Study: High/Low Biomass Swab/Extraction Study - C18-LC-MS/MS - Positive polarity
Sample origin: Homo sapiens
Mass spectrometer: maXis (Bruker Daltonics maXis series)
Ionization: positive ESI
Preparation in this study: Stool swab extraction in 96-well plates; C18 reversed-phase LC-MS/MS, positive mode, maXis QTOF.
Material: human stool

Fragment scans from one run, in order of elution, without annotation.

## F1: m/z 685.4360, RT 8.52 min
MZ:242.8435 rel:374
MZ:282.8215 rel:403
MZ:302.8061 rel:446
MZ:337.1098 rel:432
MZ:353.2010 rel:417
MZ:389.2444 rel:403
MZ:427.2482 rel:403
MZ:460.9620 rel:432
MZ:583.2507 rel:374
MZ:685.4369 rel:1000

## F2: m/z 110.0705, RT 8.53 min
MZ:88.0234 rel:304
MZ:110.0717 rel:1000

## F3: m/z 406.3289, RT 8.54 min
MZ:120.0805 rel:404
MZ:161.0673 rel:355
MZ:241.1331 rel:422
MZ:248.1484 rel:337
MZ:263.0867 rel:337
MZ:286.8176 rel:380
MZ:295.8851 rel:331
MZ:331.1268 rel:506
MZ:351.1861 rel:331
MZ:406.3294 rel:1000

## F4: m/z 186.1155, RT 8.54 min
MZ:121.9659 rel:521
MZ:145.0717 rel:542
MZ:145.1004 rel:404
MZ:163.9693 rel:277
MZ:168.9197 rel:542
MZ:168.9404 rel:627
MZ:186.1127 rel:1000

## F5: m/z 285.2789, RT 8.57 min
MZ:101.0608 rel:242
MZ:103.0775 rel:205
MZ:124.0873 rel:250
MZ:149.1057 rel:238
MZ:159.1377 rel:229
MZ:182.1620 rel:209
MZ:184.2044 rel:225
MZ:209.1754 rel:324
MZ:226.1258 rel:205
MZ:285.2828 rel:1000

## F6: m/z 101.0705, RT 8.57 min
MZ:100.0540 rel:255
MZ:100.0758 rel:236
MZ:100.1116 rel:236
MZ:101.0703 rel:1000

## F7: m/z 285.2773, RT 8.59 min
MZ:95.0837 rel:352
MZ:101.1007 rel:297
MZ:105.0692 rel:401
MZ:140.1523 rel:302
MZ:156.0801 rel:341
MZ:202.1105 rel:330
MZ:239.1581 rel:368
MZ:243.1564 rel:308
MZ:245.1539 rel:374
MZ:285.2751 rel:1000

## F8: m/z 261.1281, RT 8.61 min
MZ:81.0330 rel:113
MZ:112.0831 rel:86
MZ:125.0592 rel:119
MZ:159.0374 rel:107
MZ:160.9134 rel:111
MZ:184.9012 rel:97
MZ:202.1049 rel:80
MZ:202.1332 rel:130
MZ:245.1322 rel:88
MZ:261.1303 rel:1000

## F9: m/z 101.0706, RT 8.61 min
MZ:79.0179 rel:118
MZ:85.1008 rel:431
MZ:101.0730 rel:1000

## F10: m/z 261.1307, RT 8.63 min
MZ:123.1214 rel:88
MZ:128.0879 rel:104
MZ:133.9798 rel:68
MZ:143.0791 rel:71
MZ:178.1035 rel:86
MZ:184.0992 rel:143
MZ:201.1198 rel:73
MZ:218.1375 rel:75
MZ:244.1527 rel:75
MZ:261.1310 rel:1000

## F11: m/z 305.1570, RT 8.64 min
MZ:97.1029 rel:256
MZ:109.0975 rel:161
MZ:111.1149 rel:240
MZ:138.0514 rel:224
MZ:158.0112 rel:248
MZ:231.1251 rel:161
MZ:238.0803 rel:185
MZ:290.2727 rel:169
MZ:303.1402 rel:189
MZ:305.1600 rel:1000

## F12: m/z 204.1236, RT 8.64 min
MZ:87.0413 rel:333
MZ:93.8683 rel:212
MZ:101.0598 rel:757
MZ:117.0799 rel:667
MZ:122.0823 rel:788
MZ:125.0971 rel:1000
MZ:130.0825 rel:894
MZ:136.0752 rel:909
MZ:160.1074 rel:379
MZ:162.9071 rel:636

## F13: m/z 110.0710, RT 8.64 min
MZ:109.0740 rel:261
MZ:110.0277 rel:174
MZ:110.0708 rel:1000
MZ:110.0933 rel:166
MZ:110.1307 rel:134

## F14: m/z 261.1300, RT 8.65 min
MZ:98.9316 rel:131
MZ:127.1065 rel:102
MZ:165.0967 rel:93
MZ:169.0878 rel:83
MZ:178.1539 rel:84
MZ:182.8067 rel:81
MZ:184.8851 rel:89
MZ:205.0781 rel:95
MZ:242.1532 rel:129
MZ:261.1296 rel:1000

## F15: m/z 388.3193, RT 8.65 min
MZ:132.9898 rel:250
MZ:154.0847 rel:307
MZ:175.0416 rel:259
MZ:215.1322 rel:281
MZ:222.0871 rel:333
MZ:254.0969 rel:263
MZ:340.3508 rel:228
MZ:343.3246 rel:324
MZ:371.2285 rel:342
MZ:388.3163 rel:1000

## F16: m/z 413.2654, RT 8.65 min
MZ:100.0878 rel:910
MZ:114.0641 rel:955
MZ:181.1000 rel:955
MZ:185.1502 rel:925
MZ:259.0777 rel:821
MZ:331.1451 rel:910
MZ:349.3222 rel:850
MZ:369.3477 rel:925
MZ:411.3795 rel:806
MZ:411.4763 rel:1000

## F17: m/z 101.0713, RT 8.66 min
MZ:100.5100 rel:193
MZ:101.0729 rel:1000

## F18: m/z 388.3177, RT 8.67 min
MZ:82.9486 rel:421
MZ:167.0311 rel:486
MZ:173.0691 rel:523
MZ:216.1365 rel:570
MZ:220.0976 rel:523
MZ:241.1796 rel:458
MZ:251.0793 rel:458
MZ:255.0993 rel:1000
MZ:342.7686 rel:495
MZ:367.2911 rel:458

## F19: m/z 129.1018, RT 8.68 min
MZ:87.0914 rel:235
MZ:129.1013 rel:1000

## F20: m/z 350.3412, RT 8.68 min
MZ:88.0795 rel:236
MZ:90.9101 rel:190
MZ:137.1395 rel:233
MZ:155.1279 rel:248
MZ:156.1722 rel:217
MZ:191.1030 rel:225
MZ:236.1149 rel:202
MZ:242.8529 rel:202
MZ:265.1516 rel:194
MZ:350.3445 rel:1000

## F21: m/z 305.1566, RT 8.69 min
MZ:166.0508 rel:112
MZ:220.0679 rel:96
MZ:238.0818 rel:103
MZ:249.1266 rel:138
MZ:262.0880 rel:108
MZ:263.8354 rel:126
MZ:269.8674 rel:218
MZ:276.0847 rel:117
MZ:303.1458 rel:215
MZ:305.1560 rel:1000

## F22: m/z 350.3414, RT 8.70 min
MZ:185.9273 rel:265
MZ:196.1684 rel:222
MZ:204.1679 rel:215
MZ:234.0967 rel:196
MZ:280.2661 rel:225
MZ:321.3238 rel:222
MZ:333.1778 rel:196
MZ:348.0857 rel:251
MZ:348.3232 rel:196
MZ:350.3429 rel:1000

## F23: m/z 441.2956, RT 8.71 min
MZ:162.9120 rel:388
MZ:212.0814 rel:440
MZ:222.1433 rel:373
MZ:254.1126 rel:381
MZ:273.0341 rel:373
MZ:396.3409 rel:396
MZ:438.5051 rel:418
MZ:439.1448 rel:433
MZ:439.3407 rel:373
MZ:441.2973 rel:1000

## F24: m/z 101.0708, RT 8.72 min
MZ:79.9965 rel:315
MZ:85.0293 rel:198
MZ:88.0215 rel:294
MZ:101.0727 rel:1000

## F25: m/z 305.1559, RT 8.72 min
MZ:199.1648 rel:78
MZ:214.0892 rel:108
MZ:227.1763 rel:146
MZ:238.0739 rel:121
MZ:248.2548 rel:94
MZ:262.1458 rel:105
MZ:275.0350 rel:170
MZ:303.1381 rel:146
MZ:303.2385 rel:105
MZ:305.1571 rel:1000

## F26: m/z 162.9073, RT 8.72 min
MZ:116.0716 rel:1000
MZ:126.9629 rel:833
MZ:162.9052 rel:833

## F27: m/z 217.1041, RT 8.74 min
MZ:80.9467 rel:119
MZ:90.9820 rel:89
MZ:108.9853 rel:142
MZ:148.9811 rel:94
MZ:156.9905 rel:122
MZ:158.0805 rel:99
MZ:161.0747 rel:89
MZ:175.1308 rel:96
MZ:177.0885 rel:103
MZ:217.1047 rel:1000

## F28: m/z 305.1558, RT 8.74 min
MZ:80.9489 rel:85
MZ:165.0913 rel:130
MZ:186.1550 rel:144
MZ:191.1055 rel:136
MZ:202.8602 rel:93
MZ:263.1478 rel:132
MZ:285.1800 rel:87
MZ:289.2638 rel:113
MZ:303.1415 rel:130
MZ:305.1578 rel:1000

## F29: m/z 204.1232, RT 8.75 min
MZ:101.0587 rel:343
MZ:130.0881 rel:479
MZ:143.9721 rel:315
MZ:158.0860 rel:418
MZ:160.1676 rel:356
MZ:161.1050 rel:343
MZ:162.9086 rel:589
MZ:166.1481 rel:336
MZ:187.0920 rel:336
MZ:204.1257 rel:1000

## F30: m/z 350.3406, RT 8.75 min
MZ:111.0812 rel:172
MZ:171.1596 rel:187
MZ:196.2072 rel:187
MZ:250.1599 rel:252
MZ:253.1245 rel:160
MZ:273.7406 rel:240
MZ:330.8915 rel:156
MZ:333.3063 rel:405
MZ:335.2672 rel:179
MZ:350.3419 rel:1000

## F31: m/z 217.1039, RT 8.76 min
MZ:90.9801 rel:163
MZ:135.0958 rel:114
MZ:158.0806 rel:277
MZ:174.1030 rel:119
MZ:174.9572 rel:111
MZ:176.1136 rel:111
MZ:179.9548 rel:121
MZ:201.0999 rel:156
MZ:202.1077 rel:163
MZ:217.1061 rel:1000

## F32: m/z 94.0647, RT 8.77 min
MZ:77.0369 rel:311
MZ:94.0633 rel:1000

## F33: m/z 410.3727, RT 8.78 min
MZ:139.1185 rel:671
MZ:167.0977 rel:636
MZ:189.0278 rel:602
MZ:190.1118 rel:625
MZ:260.9722 rel:705
MZ:334.3181 rel:1000
MZ:343.2174 rel:750
MZ:366.3730 rel:739
MZ:376.3157 rel:682
MZ:400.1377 rel:625

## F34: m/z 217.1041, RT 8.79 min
MZ:80.9486 rel:98
MZ:82.9449 rel:80
MZ:135.0935 rel:102
MZ:158.0868 rel:176
MZ:172.1182 rel:82
MZ:177.0852 rel:111
MZ:178.1272 rel:93
MZ:190.0982 rel:65
MZ:202.0964 rel:80
MZ:217.1041 rel:1000

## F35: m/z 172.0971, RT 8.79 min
MZ:95.0876 rel:465
MZ:97.0715 rel:317
MZ:132.0650 rel:359
MZ:136.0148 rel:465
MZ:158.0685 rel:246
MZ:172.0949 rel:1000

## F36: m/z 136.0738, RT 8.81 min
MZ:95.0876 rel:85
MZ:109.0808 rel:150
MZ:114.1255 rel:235
MZ:136.0733 rel:1000

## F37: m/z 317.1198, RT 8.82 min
MZ:115.1089 rel:604
MZ:182.9705 rel:698
MZ:258.1246 rel:531
MZ:269.8663 rel:677
MZ:270.1440 rel:604
MZ:273.9479 rel:635
MZ:288.1760 rel:646
MZ:301.2165 rel:646
MZ:315.1805 rel:562
MZ:317.1210 rel:1000

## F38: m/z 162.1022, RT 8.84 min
MZ:80.9471 rel:650
MZ:99.9624 rel:587
MZ:105.0345 rel:575
MZ:106.0844 rel:712
MZ:116.0687 rel:450
MZ:127.9797 rel:763
MZ:160.0418 rel:500
MZ:162.1035 rel:1000

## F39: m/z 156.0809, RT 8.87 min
MZ:113.0703 rel:159
MZ:156.0802 rel:1000

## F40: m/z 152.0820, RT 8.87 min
MZ:95.0837 rel:653
MZ:110.0672 rel:500
MZ:111.0582 rel:419
MZ:111.0917 rel:1000
MZ:119.1107 rel:653
MZ:124.0861 rel:469
MZ:135.0496 rel:255
MZ:135.0658 rel:521
MZ:152.0851 rel:939

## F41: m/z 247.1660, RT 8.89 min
MZ:124.0873 rel:1000
MZ:136.0775 rel:287
MZ:172.0964 rel:545
MZ:178.0689 rel:401
MZ:186.1145 rel:251
MZ:205.1121 rel:419
MZ:206.0928 rel:287
MZ:206.8813 rel:437
MZ:229.1013 rel:281
MZ:247.1645 rel:371

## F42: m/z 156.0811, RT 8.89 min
MZ:109.0725 rel:180
MZ:156.0805 rel:1000

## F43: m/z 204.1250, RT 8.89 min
MZ:101.0579 rel:1000
MZ:123.0905 rel:873
MZ:147.0950 rel:855
MZ:162.9095 rel:727
MZ:163.0846 rel:945
MZ:163.1201 rel:927
MZ:175.1151 rel:909
MZ:176.1322 rel:1000
MZ:185.1257 rel:800
MZ:186.0981 rel:837

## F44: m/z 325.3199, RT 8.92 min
MZ:111.1170 rel:312
MZ:125.1305 rel:302
MZ:158.9645 rel:284
MZ:162.0959 rel:270
MZ:172.9984 rel:237
MZ:236.0935 rel:223
MZ:284.8098 rel:219
MZ:286.3028 rel:284
MZ:308.2552 rel:251
MZ:325.3198 rel:1000

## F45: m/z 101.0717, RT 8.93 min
MZ:101.0548 rel:387
MZ:101.0714 rel:1000
MZ:101.1116 rel:319
MZ:101.1528 rel:34
MZ:101.3449 rel:132

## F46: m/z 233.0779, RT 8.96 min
MZ:93.0457 rel:298
MZ:112.0748 rel:177
MZ:158.0788 rel:249
MZ:172.0997 rel:619
MZ:173.1031 rel:312
MZ:174.0697 rel:180
MZ:189.0500 rel:166
MZ:192.1516 rel:170
MZ:203.1041 rel:211
MZ:233.0779 rel:1000

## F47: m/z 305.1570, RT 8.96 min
MZ:107.0678 rel:123
MZ:113.0556 rel:155
MZ:184.7852 rel:149
MZ:191.0755 rel:135
MZ:231.1978 rel:140
MZ:235.1750 rel:166
MZ:246.0329 rel:178
MZ:264.2783 rel:195
MZ:303.1420 rel:183
MZ:305.1573 rel:1000

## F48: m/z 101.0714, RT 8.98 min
MZ:98.0103 rel:362
MZ:101.0715 rel:1000

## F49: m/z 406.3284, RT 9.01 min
MZ:80.9490 rel:217
MZ:117.0886 rel:230
MZ:173.0849 rel:217
MZ:236.0173 rel:209
MZ:240.0866 rel:244
MZ:292.1695 rel:278
MZ:360.3253 rel:291
MZ:368.1223 rel:213
MZ:395.7755 rel:226
MZ:406.3307 rel:1000

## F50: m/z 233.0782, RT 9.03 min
MZ:87.0449 rel:607
MZ:88.0776 rel:306
MZ:98.0732 rel:370
MZ:149.0839 rel:347
MZ:172.0958 rel:1000
MZ:177.0967 rel:347
MZ:188.0889 rel:295
MZ:190.9032 rel:468
MZ:204.1481 rel:301
MZ:233.0783 rel:751

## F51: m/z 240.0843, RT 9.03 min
MZ:87.0395 rel:352
MZ:95.0858 rel:414
MZ:105.1202 rel:352
MZ:133.0848 rel:386
MZ:158.0802 rel:828
MZ:172.0966 rel:1000
MZ:197.9379 rel:365
MZ:201.1125 rel:379
MZ:212.1275 rel:372
MZ:240.0831 rel:814

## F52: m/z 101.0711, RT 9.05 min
MZ:100.0759 rel:273
MZ:100.1296 rel:167
MZ:101.0508 rel:432
MZ:101.0709 rel:1000

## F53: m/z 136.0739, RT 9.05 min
MZ:96.0128 rel:157
MZ:136.0779 rel:1000

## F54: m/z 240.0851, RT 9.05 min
MZ:87.0487 rel:376
MZ:95.0916 rel:395
MZ:115.1218 rel:376
MZ:125.0349 rel:318
MZ:172.0986 rel:1000
MZ:180.0590 rel:318
MZ:186.2257 rel:350
MZ:218.8428 rel:408
MZ:219.1900 rel:369
MZ:240.0878 rel:624

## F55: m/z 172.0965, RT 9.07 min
MZ:109.0975 rel:629
MZ:114.0938 rel:568
MZ:157.0480 rel:778
MZ:170.0975 rel:753
MZ:172.0995 rel:1000

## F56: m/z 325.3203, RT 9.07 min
MZ:90.9745 rel:172
MZ:98.9217 rel:208
MZ:100.0779 rel:257
MZ:102.0687 rel:176
MZ:112.0747 rel:229
MZ:158.9616 rel:377
MZ:165.0941 rel:243
MZ:189.0526 rel:172
MZ:281.9028 rel:194
MZ:325.3191 rel:1000

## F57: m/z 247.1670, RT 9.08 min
MZ:80.9490 rel:295
MZ:101.0601 rel:344
MZ:102.0747 rel:323
MZ:124.0875 rel:1000
MZ:125.0838 rel:284
MZ:150.1028 rel:317
MZ:161.1355 rel:306
MZ:172.0939 rel:355
MZ:186.1120 rel:388
MZ:247.1692 rel:475

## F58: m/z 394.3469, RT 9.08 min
MZ:107.9666 rel:322
MZ:158.9633 rel:277
MZ:164.1197 rel:281
MZ:172.0957 rel:478
MZ:297.1520 rel:268
MZ:308.2622 rel:366
MZ:310.1781 rel:250
MZ:370.8316 rel:237
MZ:392.3585 rel:375
MZ:394.3492 rel:1000

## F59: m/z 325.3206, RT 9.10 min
MZ:93.0207 rel:267
MZ:136.1170 rel:226
MZ:153.0966 rel:231
MZ:163.0746 rel:253
MZ:228.1035 rel:267
MZ:273.2741 rel:231
MZ:280.0866 rel:262
MZ:283.1360 rel:231
MZ:323.2943 rel:308
MZ:325.3214 rel:1000

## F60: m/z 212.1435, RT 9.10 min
MZ:93.0572 rel:356
MZ:120.0784 rel:346
MZ:130.0825 rel:490
MZ:149.0572 rel:461
MZ:152.0627 rel:433
MZ:154.0995 rel:289
MZ:169.0904 rel:452
MZ:170.0952 rel:336
MZ:176.1006 rel:327
MZ:212.1469 rel:1000

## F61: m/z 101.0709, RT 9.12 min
MZ:82.9359 rel:80
MZ:101.0710 rel:1000

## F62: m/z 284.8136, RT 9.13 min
MZ:145.0574 rel:657
MZ:153.1262 rel:699
MZ:173.0653 rel:767
MZ:185.1177 rel:1000
MZ:187.1140 rel:904
MZ:199.1118 rel:671
MZ:218.1082 rel:699
MZ:239.1430 rel:671
MZ:240.0416 rel:712
MZ:283.2267 rel:726

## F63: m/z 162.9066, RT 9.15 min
MZ:93.0591 rel:1000
MZ:107.0719 rel:700
MZ:122.0977 rel:467
MZ:147.0927 rel:583
MZ:162.9029 rel:850

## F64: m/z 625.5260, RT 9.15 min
MZ:104.0061 rel:253
MZ:137.1093 rel:245
MZ:140.0724 rel:211
MZ:166.1021 rel:222
MZ:226.9518 rel:215
MZ:316.2265 rel:238
MZ:395.2099 rel:207
MZ:623.2368 rel:272
MZ:623.9285 rel:211
MZ:625.5264 rel:1000

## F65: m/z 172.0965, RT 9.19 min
MZ:87.0395 rel:486
MZ:100.0799 rel:431
MZ:102.9948 rel:305
MZ:112.0748 rel:1000
MZ:114.0684 rel:569
MZ:128.1037 rel:278
MZ:158.0613 rel:458
MZ:169.0827 rel:653

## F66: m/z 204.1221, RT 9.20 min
MZ:87.0460 rel:775
MZ:101.0589 rel:595
MZ:102.0647 rel:652
MZ:122.0692 rel:595
MZ:135.1076 rel:629
MZ:148.0758 rel:528
MZ:161.1053 rel:517
MZ:163.0924 rel:1000
MZ:164.1172 rel:517
MZ:190.1313 rel:629

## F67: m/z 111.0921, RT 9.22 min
MZ:88.0048 rel:130
MZ:111.0914 rel:1000

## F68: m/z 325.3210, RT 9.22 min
MZ:109.0996 rel:396
MZ:129.1025 rel:622
MZ:158.9648 rel:414
MZ:174.1012 rel:423
MZ:209.9843 rel:532
MZ:241.2753 rel:667
MZ:268.1254 rel:532
MZ:285.2744 rel:423
MZ:323.3024 rel:577
MZ:325.3229 rel:1000

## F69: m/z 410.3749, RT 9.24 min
MZ:107.9645 rel:1000
MZ:136.1401 rel:839
MZ:226.9518 rel:790
MZ:243.2898 rel:951
MZ:290.0829 rel:774
MZ:333.1705 rel:774
MZ:333.3048 rel:871
MZ:348.1859 rel:790
MZ:351.3502 rel:968
MZ:376.3197 rel:919

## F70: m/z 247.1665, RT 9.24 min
MZ:88.0477 rel:339
MZ:107.9666 rel:328
MZ:124.0879 rel:860
MZ:172.0978 rel:1000
MZ:186.1156 rel:253
MZ:187.1221 rel:371
MZ:188.1188 rel:274
MZ:201.1451 rel:339
MZ:204.1225 rel:301
MZ:211.1382 rel:258

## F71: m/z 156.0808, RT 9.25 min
MZ:110.0653 rel:69
MZ:156.0798 rel:1000

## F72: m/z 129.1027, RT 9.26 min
MZ:128.0744 rel:144
MZ:128.1117 rel:178
MZ:129.0665 rel:200
MZ:129.1024 rel:1000

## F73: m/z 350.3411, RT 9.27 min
MZ:115.1027 rel:183
MZ:123.1171 rel:183
MZ:127.1357 rel:235
MZ:157.1353 rel:199
MZ:220.1390 rel:155
MZ:225.0749 rel:177
MZ:226.9520 rel:155
MZ:307.1360 rel:166
MZ:321.3134 rel:150
MZ:350.3430 rel:1000

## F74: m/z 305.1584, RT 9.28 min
MZ:82.9885 rel:70
MZ:93.0668 rel:58
MZ:101.0710 rel:82
MZ:236.9010 rel:53
MZ:243.1475 rel:68
MZ:275.2763 rel:88
MZ:276.1677 rel:58
MZ:287.1819 rel:54
MZ:303.1549 rel:75
MZ:305.1574 rel:1000

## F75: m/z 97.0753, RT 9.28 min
MZ:96.0558 rel:254
MZ:97.0423 rel:500
MZ:97.0755 rel:1000

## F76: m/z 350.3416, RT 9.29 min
MZ:89.0638 rel:153
MZ:100.0740 rel:151
MZ:135.1159 rel:166
MZ:163.0849 rel:166
MZ:184.8853 rel:140
MZ:216.9320 rel:158
MZ:239.0417 rel:140
MZ:308.3429 rel:148
MZ:321.3170 rel:212
MZ:350.3424 rel:1000

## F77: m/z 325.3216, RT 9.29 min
MZ:90.9769 rel:301
MZ:129.1026 rel:267
MZ:158.9596 rel:335
MZ:158.9669 rel:278
MZ:179.8272 rel:358
MZ:190.9081 rel:386
MZ:228.0947 rel:364
MZ:277.6929 rel:307
MZ:283.2634 rel:267
MZ:325.3221 rel:1000

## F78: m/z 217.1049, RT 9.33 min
MZ:90.9803 rel:152
MZ:134.0719 rel:115
MZ:148.9335 rel:122
MZ:148.9869 rel:143
MZ:150.9249 rel:124
MZ:158.0775 rel:177
MZ:172.0923 rel:136
MZ:176.1218 rel:237
MZ:189.1293 rel:138
MZ:217.1063 rel:1000

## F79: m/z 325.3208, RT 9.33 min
MZ:90.9760 rel:385
MZ:129.1003 rel:271
MZ:139.1094 rel:213
MZ:146.0986 rel:271
MZ:146.9168 rel:285
MZ:239.0846 rel:253
MZ:266.2600 rel:294
MZ:267.1122 rel:231
MZ:269.2074 rel:258
MZ:325.3237 rel:1000

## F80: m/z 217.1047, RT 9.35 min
MZ:80.9476 rel:135
MZ:155.8097 rel:83
MZ:158.0850 rel:139
MZ:159.0050 rel:83
MZ:177.0385 rel:85
MZ:177.1174 rel:103
MZ:182.8982 rel:117
MZ:188.1080 rel:99
MZ:202.0797 rel:96
MZ:217.1031 rel:1000

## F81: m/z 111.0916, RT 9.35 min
MZ:94.0630 rel:99
MZ:111.0923 rel:1000

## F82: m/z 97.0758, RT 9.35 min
MZ:76.3388 rel:274
MZ:97.0777 rel:1000

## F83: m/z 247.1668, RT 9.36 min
MZ:80.9454 rel:282
MZ:124.0881 rel:1000
MZ:136.0706 rel:311
MZ:148.1048 rel:322
MZ:155.1181 rel:288
MZ:186.1050 rel:390
MZ:190.0929 rel:277
MZ:199.0865 rel:260
MZ:230.1078 rel:288
MZ:247.1656 rel:260

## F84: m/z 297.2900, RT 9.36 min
MZ:105.0714 rel:403
MZ:111.1170 rel:412
MZ:145.1197 rel:555
MZ:184.8875 rel:445
MZ:216.1278 rel:412
MZ:237.1059 rel:529
MZ:252.8783 rel:613
MZ:269.2563 rel:521
MZ:283.1562 rel:428
MZ:297.2916 rel:1000

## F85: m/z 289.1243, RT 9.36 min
MZ:80.9598 rel:886
MZ:107.0822 rel:771
MZ:125.0660 rel:836
MZ:131.0845 rel:820
MZ:165.0022 rel:918
MZ:186.1146 rel:803
MZ:218.0965 rel:886
MZ:230.0565 rel:803
MZ:230.1078 rel:1000
MZ:242.8508 rel:886

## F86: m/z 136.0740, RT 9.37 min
MZ:135.0949 rel:852
MZ:136.0244 rel:889
MZ:136.0521 rel:222
MZ:136.0775 rel:1000

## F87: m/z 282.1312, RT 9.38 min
MZ:80.9455 rel:429
MZ:101.0587 rel:527
MZ:157.1253 rel:500
MZ:177.1153 rel:509
MZ:186.1138 rel:1000
MZ:228.2087 rel:429
MZ:237.0876 rel:509
MZ:245.8552 rel:456
MZ:255.1344 rel:786
MZ:265.2521 rel:580

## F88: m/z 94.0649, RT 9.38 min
MZ:94.0641 rel:1000

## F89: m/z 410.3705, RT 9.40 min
MZ:114.0939 rel:408
MZ:139.1188 rel:420
MZ:213.0959 rel:408
MZ:293.1253 rel:388
MZ:321.3206 rel:490
MZ:334.3296 rel:529
MZ:338.3294 rel:420
MZ:371.1736 rel:401
MZ:376.3229 rel:1000
MZ:410.3745 rel:745

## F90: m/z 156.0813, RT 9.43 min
MZ:139.0484 rel:80
MZ:140.1078 rel:235
MZ:152.9983 rel:185
MZ:156.0803 rel:1000

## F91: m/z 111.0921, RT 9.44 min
MZ:110.0716 rel:424
MZ:111.0708 rel:118
MZ:111.0908 rel:1000
MZ:111.1149 rel:185

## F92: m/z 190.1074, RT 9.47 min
MZ:87.0432 rel:194
MZ:121.9681 rel:146
MZ:130.0864 rel:210
MZ:145.0071 rel:175
MZ:147.0879 rel:149
MZ:148.0975 rel:188
MZ:150.1003 rel:142
MZ:172.0842 rel:207
MZ:174.0694 rel:172
MZ:190.1052 rel:1000

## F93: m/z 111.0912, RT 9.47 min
MZ:109.0767 rel:150
MZ:111.0918 rel:1000

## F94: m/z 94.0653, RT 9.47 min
MZ:94.0652 rel:1000
MZ:94.2597 rel:111

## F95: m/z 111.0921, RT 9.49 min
MZ:81.9665 rel:91
MZ:111.0919 rel:1000

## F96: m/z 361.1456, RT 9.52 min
MZ:90.9765 rel:461
MZ:105.0368 rel:579
MZ:125.0861 rel:461
MZ:129.1026 rel:765
MZ:158.9612 rel:637
MZ:163.0747 rel:471
MZ:186.1065 rel:480
MZ:199.1848 rel:569
MZ:226.9520 rel:902
MZ:361.1435 rel:1000

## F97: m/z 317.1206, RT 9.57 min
MZ:107.9622 rel:524
MZ:148.9310 rel:659
MZ:164.0891 rel:512
MZ:200.1004 rel:488
MZ:238.0926 rel:598
MZ:257.1771 rel:500
MZ:271.1092 rel:500
MZ:314.1510 rel:622
MZ:315.1244 rel:524
MZ:317.1185 rel:1000

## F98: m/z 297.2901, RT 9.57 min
MZ:80.9436 rel:825
MZ:90.9764 rel:888
MZ:175.0942 rel:825
MZ:184.8848 rel:873
MZ:199.0864 rel:968
MZ:200.1314 rel:888
MZ:217.1402 rel:809
MZ:255.1152 rel:921
MZ:257.1197 rel:1000
MZ:279.1423 rel:809

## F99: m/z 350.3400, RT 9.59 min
MZ:97.1029 rel:216
MZ:109.1265 rel:351
MZ:151.1544 rel:216
MZ:268.1285 rel:229
MZ:289.1457 rel:238
MZ:293.3224 rel:260
MZ:303.2941 rel:234
MZ:315.0008 rel:260
MZ:333.3123 rel:221
MZ:350.3418 rel:1000

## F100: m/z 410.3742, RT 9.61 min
MZ:123.0663 rel:645
MZ:165.9280 rel:689
MZ:172.1001 rel:589
MZ:198.1870 rel:689
MZ:216.9440 rel:622
MZ:222.1790 rel:622
MZ:252.8750 rel:622
MZ:306.2549 rel:611
MZ:344.1430 rel:567
MZ:410.3726 rel:1000
